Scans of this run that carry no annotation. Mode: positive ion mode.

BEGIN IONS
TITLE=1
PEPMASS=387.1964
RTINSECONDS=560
387.1974 100
385.2551 13
341.1904 10
342.1963 8
339.3436 7
89.0429 6
338.3501 6
385.3510 6
177.1295 5
327.2652 5
270.2416 5
80.9444 5
296.1701 5
186.0698 4
283.1552 4
339.2082 4
268.1096 4
306.8035 4
END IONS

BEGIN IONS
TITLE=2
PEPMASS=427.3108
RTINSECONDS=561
424.4965 100
153.1253 77
319.1847 65
300.3171 63
158.9652 53
408.3817 51
425.1850 49
286.1339 44
425.2608 44
263.9613 42
401.1816 37
425.3866 37
END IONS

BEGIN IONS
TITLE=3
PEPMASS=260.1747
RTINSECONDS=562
175.0651 100
130.0662 42
258.2730 40
202.0965 28
176.0647 26
241.2022 25
90.9722 23
95.0457 22
125.0204 21
80.9499 17
205.1286 17
204.0980 15
170.1317 13
END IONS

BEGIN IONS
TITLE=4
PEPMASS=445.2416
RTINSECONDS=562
445.2414 100
443.3350 54
399.2353 10
167.0826 7
400.2372 6
173.1589 6
345.1523 5
333.0779 5
277.1287 5
107.9670 4
405.0025 3
443.2356 3
220.1367 3
319.2256 3
376.9315 3
341.1884 3
320.3159 3
442.4706 3
END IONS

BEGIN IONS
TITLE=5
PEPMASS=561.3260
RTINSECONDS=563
559.3812 100
561.3261 91
282.2799 54
559.5201 42
310.3110 42
309.3248 11
90.9775 9
283.2838 8
469.3156 7
515.2957 6
515.3357 6
550.0836 6
124.0381 6
327.3443 6
414.3742 6
167.1439 5
190.9045 5
545.4600 5
END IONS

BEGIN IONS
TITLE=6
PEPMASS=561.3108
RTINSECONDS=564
559.3834 100
310.3125 69
282.2763 46
559.5268 45
299.3017 17
309.3190 16
559.1337 12
281.3031 10
515.3378 10
395.2528 8
516.3139 8
327.3285 8
397.2777 6
158.9667 6
168.0407 6
365.0362 6
557.4328 6
310.2240 6
END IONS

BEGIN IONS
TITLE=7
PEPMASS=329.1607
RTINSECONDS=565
329.1578 100
121.1010 9
255.2010 9
111.0798 8
235.1726 8
327.2146 7
327.2723 6
311.3188 6
212.8799 6
327.1203 6
305.0025 5
310.3081 5
327.1788 5
END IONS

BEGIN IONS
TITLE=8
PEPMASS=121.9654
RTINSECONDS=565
121.9656 100
122.0965 27
121.9202 9
120.9855 5
END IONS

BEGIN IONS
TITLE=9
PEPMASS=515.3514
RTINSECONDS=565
515.3571 100
512.5137 10
389.2560 7
326.0382 7
513.3737 7
178.1042 6
85.1036 6
513.5045 5
257.2637 5
513.1418 5
262.8359 5
327.2091 5
329.1938 5
181.9453 5
475.0010 5
496.3824 5
291.8236 4
513.4672 4
END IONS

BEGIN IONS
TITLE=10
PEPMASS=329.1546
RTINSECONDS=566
329.1582 100
171.1319 10
283.1003 9
283.1566 7
165.1095 6
196.1205 6
END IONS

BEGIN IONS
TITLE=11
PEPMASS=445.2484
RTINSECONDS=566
443.3267 100
399.2321 29
101.0942 23
81.0723 21
341.0301 19
374.9678 16
353.2205 15
249.1923 14
277.0990 13
187.0347 12
300.2665 12
88.0457 12
400.3978 12
403.2180 12
107.9690 11
378.3953 10
443.2292 10
198.8559 10
END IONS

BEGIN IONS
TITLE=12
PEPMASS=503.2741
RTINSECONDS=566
501.3376 100
212.0994 23
286.8596 20
153.1186 20
98.9848 18
285.3388 18
415.2447 17
501.3866 17
254.8035 16
317.3237 16
329.1554 16
344.1761 16
167.9262 15
323.1804 15
483.4231 15
457.2695 14
387.2366 13
500.5053 12
END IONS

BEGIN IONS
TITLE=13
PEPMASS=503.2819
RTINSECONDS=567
503.2812 100
501.3409 18
87.0508 7
457.2847 7
83.0329 7
458.2795 6
139.0984 5
403.3178 5
311.1853 5
140.0438 4
336.8479 4
374.2869 4
140.0629 4
500.5178 4
275.0384 4
255.0581 4
447.2599 4
501.4768 4
END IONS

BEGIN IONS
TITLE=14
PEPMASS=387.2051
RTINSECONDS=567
341.1954 100
385.2571 100
232.1941 22
283.1553 22
385.1792 22
81.0686 22
297.1494 22
342.1909 22
201.0122 20
327.1720 18
END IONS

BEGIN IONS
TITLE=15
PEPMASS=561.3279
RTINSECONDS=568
561.3232 100
559.3799 79
310.3117 40
559.5188 28
282.2797 25
309.3270 16
515.3185 16
108.0868 8
558.3697 7
394.9818 7
311.3099 6
132.1008 6
179.1055 5
391.3192 5
458.2806 5
485.1241 5
516.8866 5
367.2360 5
END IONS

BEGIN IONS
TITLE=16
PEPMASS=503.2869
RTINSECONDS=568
503.2839 100
501.3383 27
501.3748 27
457.2605 11
457.3128 9
435.1749 8
378.3250 8
191.1175 8
101.0734 7
239.0703 7
341.2058 7
177.1107 7
484.3823 7
107.9651 6
426.2812 6
487.2889 6
480.3495 6
END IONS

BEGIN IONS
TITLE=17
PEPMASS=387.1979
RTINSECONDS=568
387.1968 100
385.2551 31
385.2854 29
341.1910 16
339.3440 12
177.1171 8
321.2325 7
139.1103 6
299.1110 5
314.2504 5
177.1663 5
283.1545 5
338.3348 5
END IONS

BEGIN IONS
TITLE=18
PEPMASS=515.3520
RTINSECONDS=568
515.3552 100
205.1351 7
513.3506 7
433.9991 7
513.5154 7
176.0604 7
420.0789 6
84.0464 6
264.9873 5
512.4919 5
513.5437 5
473.0706 5
513.3959 5
283.2649 5
469.3223 5
211.2264 4
257.2656 4
190.9117 4
END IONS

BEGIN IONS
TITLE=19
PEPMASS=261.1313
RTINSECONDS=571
261.1302 100
175.0658 68
188.0699 13
192.9109 12
176.0685 11
147.0695 9
130.0656 7
165.0627 6
189.0775 6
193.1176 5
END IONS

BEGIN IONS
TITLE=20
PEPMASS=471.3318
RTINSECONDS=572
471.3294 100
307.1208 9
289.2538 7
184.2045 7
469.3073 7
306.8195 7
425.2742 6
140.9707 5
219.0679 5
426.3309 5
175.1433 5
191.0670 5
208.8964 5
427.2956 5
468.2751 4
231.2109 4
304.9861 4
360.2925 4
END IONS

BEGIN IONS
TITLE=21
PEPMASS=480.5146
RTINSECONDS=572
480.5174 100
256.2440 6
125.0919 5
133.0714 5
434.7582 5
214.1483 5
361.1988 5
125.1315 5
173.1524 4
476.2947 4
268.1856 4
140.9080 4
345.1502 4
82.9479 4
226.9500 4
257.2645 4
282.1370 3
337.1254 3
END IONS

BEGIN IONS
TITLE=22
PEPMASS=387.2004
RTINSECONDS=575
387.2000 100
385.2534 28
341.1939 16
385.2853 8
368.2885 7
87.0422 6
223.0625 4
275.8826 4
283.1448 4
75.0524 3
118.0796 3
255.0892 3
307.1879 3
367.2410 3
366.0516 3
385.1493 3
371.2275 3
339.3419 3
END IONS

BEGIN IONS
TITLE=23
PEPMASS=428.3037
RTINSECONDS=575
428.3038 100
252.2301 15
371.2519 15
226.9441 14
426.3716 14
311.2957 13
322.9284 12
175.1082 11
336.3272 11
277.1739 11
233.1489 10
355.2032 10
358.9629 9
411.2967 9
129.0614 8
382.3254 8
388.9455 8
90.9779 8
END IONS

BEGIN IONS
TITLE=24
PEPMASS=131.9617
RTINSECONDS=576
121.9637 100
86.0959 49
131.9602 17
97.0084 6
END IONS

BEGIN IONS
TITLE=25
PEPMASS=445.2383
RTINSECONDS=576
445.2430 100
443.3001 18
443.3328 14
399.2267 10
442.4040 7
140.0742 5
302.1273 4
355.2392 4
369.2098 4
400.2657 4
400.2249 4
423.2086 3
173.1329 3
238.1137 3
134.1068 3
428.3684 3
442.3531 3
253.1716 3
END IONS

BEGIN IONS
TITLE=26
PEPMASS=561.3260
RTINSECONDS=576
561.3232 100
559.3835 82
559.5111 36
282.2827 29
310.3076 26
515.3210 10
283.2746 10
327.3286 8
255.2212 7
559.3132 7
145.1040 6
516.3345 6
559.2836 6
457.2723 5
558.4161 5
383.2602 5
426.7775 5
281.2886 5
END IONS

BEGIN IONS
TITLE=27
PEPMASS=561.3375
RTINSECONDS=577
559.3795 100
559.5161 56
310.3106 18
282.2786 18
515.3156 10
118.0900 7
195.0939 7
299.3119 6
469.3114 6
558.4009 6
558.8954 6
375.9815 5
237.2175 5
280.2553 5
303.2301 5
166.0932 4
285.1375 4
516.9995 4
END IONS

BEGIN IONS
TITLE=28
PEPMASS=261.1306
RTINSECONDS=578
261.1290 100
175.0603 18
176.0556 10
176.0718 10
190.0786 9
188.0716 6
107.9730 6
188.0467 6
146.0609 5
242.1715 5
174.8578 4
END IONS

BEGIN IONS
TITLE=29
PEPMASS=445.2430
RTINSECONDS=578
445.2396 100
443.3354 37
399.2412 24
295.1844 7
329.2037 6
311.2899 5
87.0458 5
90.9819 5
272.9876 5
274.9622 5
101.0936 4
400.2290 4
403.1776 4
131.0140 4
184.1120 4
442.3260 4
443.2715 4
148.1076 4
END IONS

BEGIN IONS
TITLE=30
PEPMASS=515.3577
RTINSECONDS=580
515.3557 100
512.4070 13
140.0700 7
471.2910 7
99.0788 7
504.5071 7
312.2941 7
101.0660 6
256.2595 6
257.2677 6
512.4493 5
512.5173 5
178.0450 5
123.0383 5
331.3069 5
85.0992 4
290.8253 4
332.8691 4
END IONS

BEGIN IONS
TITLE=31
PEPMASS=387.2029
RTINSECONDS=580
387.2000 100
385.2560 65
341.1883 8
119.0892 6
371.2361 6
80.9465 4
283.1597 4
177.0512 4
90.9706 4
344.2254 4
339.3473 4
339.1794 4
END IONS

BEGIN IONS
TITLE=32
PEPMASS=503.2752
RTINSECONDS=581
501.3345 100
333.0091 90
457.2846 84
121.0131 60
217.1938 60
431.3254 56
199.0928 54
107.9660 50
357.1845 50
367.0777 50
501.4029 50
437.2107 48
501.1852 44
90.9700 42
289.1542 40
342.1966 40
458.2716 40
446.9879 38
END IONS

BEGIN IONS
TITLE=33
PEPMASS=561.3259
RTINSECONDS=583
561.3231 100
559.3785 90
559.5155 37
282.2837 10
310.3182 9
299.3075 8
559.7172 6
256.2904 5
559.1393 5
218.1498 5
526.3990 5
458.2811 4
517.2011 4
397.2513 4
323.3012 4
443.2994 4
558.5526 4
559.0042 4
END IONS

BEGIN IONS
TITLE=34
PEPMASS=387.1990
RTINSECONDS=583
387.1997 100
385.2602 24
341.2052 11
303.0308 6
83.0505 5
191.0788 5
135.0416 5
153.0510 4
216.9164 4
257.2022 4
90.9792 4
133.0857 4
180.8786 4
319.1263 4
370.1722 4
260.8660 4
97.0596 3
END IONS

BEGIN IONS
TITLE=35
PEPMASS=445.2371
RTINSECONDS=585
445.2382 100
443.2910 28
443.3307 21
399.2402 16
400.2419 14
341.1949 11
443.0156 7
219.0616 6
401.2394 6
225.9826 6
309.1989 5
107.9637 5
274.9885 5
426.3019 5
379.2284 4
364.9613 4
380.9367 4
404.9655 4
END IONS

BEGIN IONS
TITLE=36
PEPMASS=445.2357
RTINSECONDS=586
445.2393 100
443.3376 18
443.2857 15
399.2323 13
275.8852 6
360.0290 6
164.9284 6
109.0220 5
87.0396 5
400.2638 5
408.9206 5
109.0666 4
402.9816 4
378.9573 4
187.1266 4
354.2195 4
361.2246 4
401.2323 3
END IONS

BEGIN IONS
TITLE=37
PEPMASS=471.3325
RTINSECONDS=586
471.3272 100
469.3152 7
424.3403 6
469.4572 6
408.2470 4
468.3427 4
84.0397 4
428.9630 4
469.2464 3
177.0143 3
431.3512 3
468.3954 3
183.0642 3
445.0203 3
END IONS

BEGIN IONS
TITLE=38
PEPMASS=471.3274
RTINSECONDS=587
471.3265 100
469.3716 7
261.0698 6
141.1650 6
175.1441 5
135.1172 5
175.1086 5
265.0509 5
406.3257 5
275.0071 5
451.3705 5
131.0859 4
305.0856 4
268.0901 4
363.1725 4
377.9684 4
469.2017 4
316.9335 3
END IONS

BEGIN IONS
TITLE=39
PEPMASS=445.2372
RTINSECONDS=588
445.2411 100
443.3395 23
443.2990 8
399.2440 6
341.1911 5
148.9765 5
442.9929 4
143.0123 4
285.1706 4
400.2359 3
365.0177 3
387.2322 3
391.1911 3
142.1663 3
184.9781 3
360.2029 3
425.3911 3
END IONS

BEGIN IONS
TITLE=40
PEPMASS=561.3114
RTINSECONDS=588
559.3803 100
559.5159 36
515.3179 13
282.2738 12
558.4105 7
193.1125 7
281.2875 7
516.3169 6
473.2801 6
244.1007 5
496.8276 5
327.3295 4
479.2792 4
397.9260 4
537.2725 4
121.0668 4
184.8886 4
477.0243 4
END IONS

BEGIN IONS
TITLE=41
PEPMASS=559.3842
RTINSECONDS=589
559.3809 100
515.3058 15
371.1611 9
471.1154 9
557.3665 8
206.1406 8
302.8576 7
312.2946 7
357.0594 7
392.9505 7
90.9769 7
140.0698 7
147.9383 7
458.2987 6
538.5606 6
287.0283 6
416.3647 6
82.9912 5
END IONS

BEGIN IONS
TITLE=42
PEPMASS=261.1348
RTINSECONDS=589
175.0658 100
146.0613 42
175.0447 40
177.0960 26
188.0582 25
228.1378 25
END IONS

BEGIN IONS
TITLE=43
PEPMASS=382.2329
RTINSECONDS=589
87.0447 100
201.1618 67
222.0940 56
284.1282 56
338.9324 46
294.2076 40
320.1876 33
380.3296 33
382.2274 33
343.0132 32
311.1516 27
336.0925 25
END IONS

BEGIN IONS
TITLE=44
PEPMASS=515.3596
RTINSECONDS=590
515.3543 100
513.5215 5
80.9477 4
137.1311 4
513.2869 4
136.0176 4
301.8206 4
513.3427 4
137.0547 4
251.0924 4
356.9962 4
85.0295 3
503.7490 3
168.9215 3
190.9063 3
407.2246 3
271.2632 3
500.3436 3
END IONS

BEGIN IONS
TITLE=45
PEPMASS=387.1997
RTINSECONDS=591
387.1992 100
385.2508 48
341.1923 27
211.1701 7
283.1578 6
342.2128 6
106.9480 5
287.1481 4
385.1523 4
END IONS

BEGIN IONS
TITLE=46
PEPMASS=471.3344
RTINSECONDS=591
471.3307 100
432.2177 8
468.9846 5
158.9637 5
411.0789 5
389.8375 5
228.9858 4
281.1010 4
409.2554 4
451.4303 4
468.2131 4
279.8285 4
125.0980 4
351.1757 4
312.9909 3
469.3690 3
301.0676 3
437.9941 3
END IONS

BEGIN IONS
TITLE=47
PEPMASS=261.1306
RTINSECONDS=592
261.1295 100
175.0596 22
220.1330 7
90.9752 6
192.0306 6
154.9688 5
215.1344 4
END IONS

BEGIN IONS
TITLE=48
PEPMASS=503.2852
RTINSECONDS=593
503.2852 100
457.2772 16
501.3383 13
168.0770 12
501.3777 9
443.1913 7
437.1938 6
331.2031 6
387.1238 6
127.9398 5
500.4445 5
123.1084 5
175.9563 5
124.0901 4
215.1276 4
235.0714 4
443.2233 4
500.2083 4
END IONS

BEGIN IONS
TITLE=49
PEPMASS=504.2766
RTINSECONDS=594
457.2713 100
439.9346 46
200.9569 43
437.2018 40
458.2798 40
383.1021 39
80.9474 34
399.2320 34
143.0122 33
501.2843 31
284.3276 29
447.2693 29
501.3732 29
501.5441 29
97.1009 27
250.9629 27
371.1460 27
381.2712 24
END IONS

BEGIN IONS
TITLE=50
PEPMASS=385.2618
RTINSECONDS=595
385.2561 100
383.2687 29
341.1956 23
205.1979 7
88.0474 5
177.1099 4
239.0076 4
284.1558 4
309.0061 4
342.1966 4
216.9224 4
306.0628 3
338.3542 3
END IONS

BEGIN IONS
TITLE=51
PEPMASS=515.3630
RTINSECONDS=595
515.3567 100
512.5014 8
256.2704 8
373.1475 8
415.2240 6
291.2276 5
176.0273 5
286.9852 5
284.2681 5
500.3614 4
512.9806 4
513.2125 4
513.3884 4
468.0597 4
197.0142 4
441.8036 4
469.3054 4
249.1297 4
END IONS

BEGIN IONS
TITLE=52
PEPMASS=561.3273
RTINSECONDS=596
559.3791 100
561.3232 95
559.5221 33
310.3107 9
82.0318 7
321.1933 6
311.3210 5
497.8971 5
518.3167 5
283.2852 4
453.2157 4
519.1443 4
282.2700 4
413.3699 4
559.1307 4
244.8941 4
255.1344 4
107.9651 4
END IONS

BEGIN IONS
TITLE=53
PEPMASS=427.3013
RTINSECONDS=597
427.3026 100
90.9780 10
165.0924 7
273.0284 6
425.1395 5
424.2055 5
151.0750 5
319.3118 4
386.9812 4
222.9778 4
233.1437 4
360.9924 3
387.0308 3
191.0291 3
358.9155 3
179.1445 3
END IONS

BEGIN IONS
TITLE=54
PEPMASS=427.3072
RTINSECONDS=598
427.3020 100
90.9769 12
167.0703 6
238.2211 4
329.2263 4
271.1671 4
358.9672 4
425.2525 4
425.4543 4
391.2011 3
424.9832 3
229.1439 3
239.1488 3
312.2961 3
333.1566 3
387.9637 3
362.8600 3
226.9475 3
END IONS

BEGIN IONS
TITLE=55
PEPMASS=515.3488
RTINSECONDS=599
96.9234 100
512.4973 100
503.2183 71
360.2838 67
190.8995 56
348.9865 54
425.2860 54
495.0052 54
513.3732 54
147.0995 50
178.0055 44
328.1097 44
381.1744 44
513.2347 42
226.9512 40
475.0165 40
256.2544 38
336.9853 38
END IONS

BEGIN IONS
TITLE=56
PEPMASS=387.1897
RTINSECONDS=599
385.2568 100
385.2224 44
341.1968 41
356.9661 29
342.2063 28
385.1858 24
177.1161 23
347.0220 22
179.0708 19
191.0625 19
218.9172 17
385.2931 17
385.3475 15
286.1425 14
339.3441 14
86.0710 13
371.2250 13
END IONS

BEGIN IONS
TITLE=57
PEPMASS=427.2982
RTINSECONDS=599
427.3013 100
215.0852 12
424.4529 9
77.9531 7
261.1064 6
309.1716 6
425.3022 5
425.3525 5
240.9829 5
411.0137 5
263.9826 5
404.9831 5
121.0634 5
293.0478 4
148.9188 4
258.8830 4
285.1290 4
422.2281 4
END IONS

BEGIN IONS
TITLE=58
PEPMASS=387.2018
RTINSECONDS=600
387.1978 100
385.2513 40
341.1930 19
385.2871 18
341.2290 8
385.1229 8
155.0358 6
220.0932 6
188.1029 6
82.9444 5
303.0717 5
371.2345 5
383.8040 5
254.0193 4
340.7793 4
384.4444 3
385.1856 3
END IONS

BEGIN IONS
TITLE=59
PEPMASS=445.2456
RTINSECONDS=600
445.2397 100
443.2963 13
443.3482 11
107.9653 5
399.2236 5
320.2728 4
377.2968 4
244.2584 4
197.0682 3
367.2438 3
384.9240 3
124.0139 3
429.2795 3
283.1490 3
242.9399 3
379.2224 3
331.1391 3
404.9695 3
END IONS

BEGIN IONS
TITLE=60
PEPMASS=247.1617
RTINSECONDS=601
124.0870 100
247.1645 17
206.1508 13
148.0884 6
125.0960 5
230.1367 5
END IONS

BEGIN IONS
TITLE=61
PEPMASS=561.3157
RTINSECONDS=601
559.3810 100
559.5234 29
310.3153 9
457.2820 9
515.3206 9
394.9724 7
519.2787 5
524.3264 4
457.4987 4
535.4014 4
558.8184 4
330.1761 4
369.1786 4
330.8416 3
343.8204 3
299.2989 3
445.2234 3
558.3958 3
END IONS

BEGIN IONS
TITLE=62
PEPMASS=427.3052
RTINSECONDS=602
427.3048 100
240.1583 9
261.0938 9
107.9652 8
83.0859 8
162.9935 8
368.2785 7
425.3268 7
89.0582 7
128.9554 7
334.2190 7
359.1360 7
322.8739 6
425.2910 6
262.0356 6
233.1143 5
289.1671 5
350.1996 5
END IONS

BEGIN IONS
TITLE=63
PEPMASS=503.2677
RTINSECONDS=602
457.2785 100
501.3495 38
501.3756 38
474.8907 37
500.4499 34
184.8903 32
107.9692 28
241.1014 28
463.6547 28
500.7633 28
441.1911 26
208.0212 25
315.2229 25
226.9438 24
336.1931 24
499.5070 23
399.2280 22
162.9953 21
END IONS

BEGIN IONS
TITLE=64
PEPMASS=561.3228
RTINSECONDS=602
561.3242 100
559.3835 84
559.5183 34
282.2798 14
458.3002 8
226.9468 7
309.3256 6
90.9754 6
396.2781 5
252.9649 5
327.3366 5
368.3459 5
516.9570 5
222.9793 5
506.2855 5
495.2946 4
281.2990 4
290.9515 4
END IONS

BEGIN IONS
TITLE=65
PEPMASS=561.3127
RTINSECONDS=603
559.3799 100
559.5242 45
457.2810 17
282.2783 13
310.3050 10
515.3315 8
559.4663 8
248.8787 7
161.1097 6
281.8197 6
452.9266 6
472.9222 6
120.9822 5
140.0444 5
515.2870 5
331.0551 5
534.3331 5
369.9998 5
END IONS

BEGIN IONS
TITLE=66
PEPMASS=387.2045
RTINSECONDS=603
385.2548 100
341.1894 54
385.2874 44
80.9494 34
283.1589 25
148.9811 21
255.0404 17
133.0618 16
159.9958 15
296.1826 15
216.9250 13
318.9613 12
END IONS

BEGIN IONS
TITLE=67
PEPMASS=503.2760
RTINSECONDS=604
501.3405 100
457.2780 64
399.2436 59
331.1711 39
168.0798 37
501.3995 36
481.0275 31
286.9889 30
184.9756 29
337.1302 28
501.5229 28
298.1524 26
135.0807 25
351.0281 25
437.1930 25
501.2483 25
224.9359 24
319.2339 24
END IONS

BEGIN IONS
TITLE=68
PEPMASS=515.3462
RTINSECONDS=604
256.2716 100
83.0833 94
191.9219 88
513.3854 85
412.1740 82
140.9709 79
257.2580 65
512.3688 65
243.0624 59
512.4933 59
274.2678 56
346.9637 56
513.3492 56
453.0366 53
468.4335 53
495.2275 53
266.1155 50
511.2437 47
END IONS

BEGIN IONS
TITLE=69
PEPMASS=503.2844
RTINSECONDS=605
503.2813 100
501.3711 10
457.2853 6
298.6841 5
399.2415 5
184.8913 4
275.1698 4
415.0596 4
99.0801 4
209.1031 3
145.0844 3
161.0173 3
460.9614 3
500.8023 3
213.1122 3
232.1297 3
500.3647 3
501.4540 3
END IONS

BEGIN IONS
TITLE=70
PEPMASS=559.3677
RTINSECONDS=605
515.3198 100
556.3747 75
145.0859 46
87.0423 43
516.3463 34
264.1795 32
227.1208 30
556.8369 29
536.8690 26
311.2899 25
515.2845 25
312.2958 24
133.0554 23
139.0718 23
163.0088 22
373.8443 22
442.9657 22
513.3856 22
END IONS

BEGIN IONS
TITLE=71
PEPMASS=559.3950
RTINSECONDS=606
515.3190 100
557.3698 92
557.5000 74
330.8696 68
557.4461 67
157.1260 50
236.1368 47
441.4822 46
493.1693 44
501.2935 44
355.0514 43
407.7457 43
437.1981 43
450.4431 37
552.8819 36
507.4035 33
87.0418 32
196.1191 32
END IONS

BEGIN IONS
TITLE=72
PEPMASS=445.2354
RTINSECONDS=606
445.2389 100
443.3252 12
206.8911 6
399.2375 6
427.3793 5
264.1287 5
90.9770 5
430.9668 5
442.3296 4
237.1197 4
124.0871 4
316.1362 4
133.0903 4
216.1113 4
134.9981 3
397.1936 3
408.9596 3
272.1689 3
END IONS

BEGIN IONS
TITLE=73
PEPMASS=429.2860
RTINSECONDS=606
427.3058 100
429.2830 75
222.9786 10
371.1393 9
167.0711 9
158.9671 9
332.2057 8
378.9465 7
320.0033 7
383.2301 6
365.1300 6
226.9489 6
259.1272 6
359.2005 6
427.4085 6
427.2181 5
90.9777 5
END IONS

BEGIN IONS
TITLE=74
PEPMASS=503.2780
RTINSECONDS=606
503.2834 100
501.3632 17
474.3259 6
463.8476 6
80.9522 5
466.9746 5
457.2907 5
479.2206 5
369.2171 5
344.1845 5
501.1834 5
501.4242 5
140.0438 5
457.2545 5
462.9906 5
99.0378 4
337.1384 4
320.8636 4
END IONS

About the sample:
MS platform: maXis
Study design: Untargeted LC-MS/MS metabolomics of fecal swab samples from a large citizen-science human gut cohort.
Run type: blank
Data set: AmericanGut3K dataset
Tags: Fecal
MassIVE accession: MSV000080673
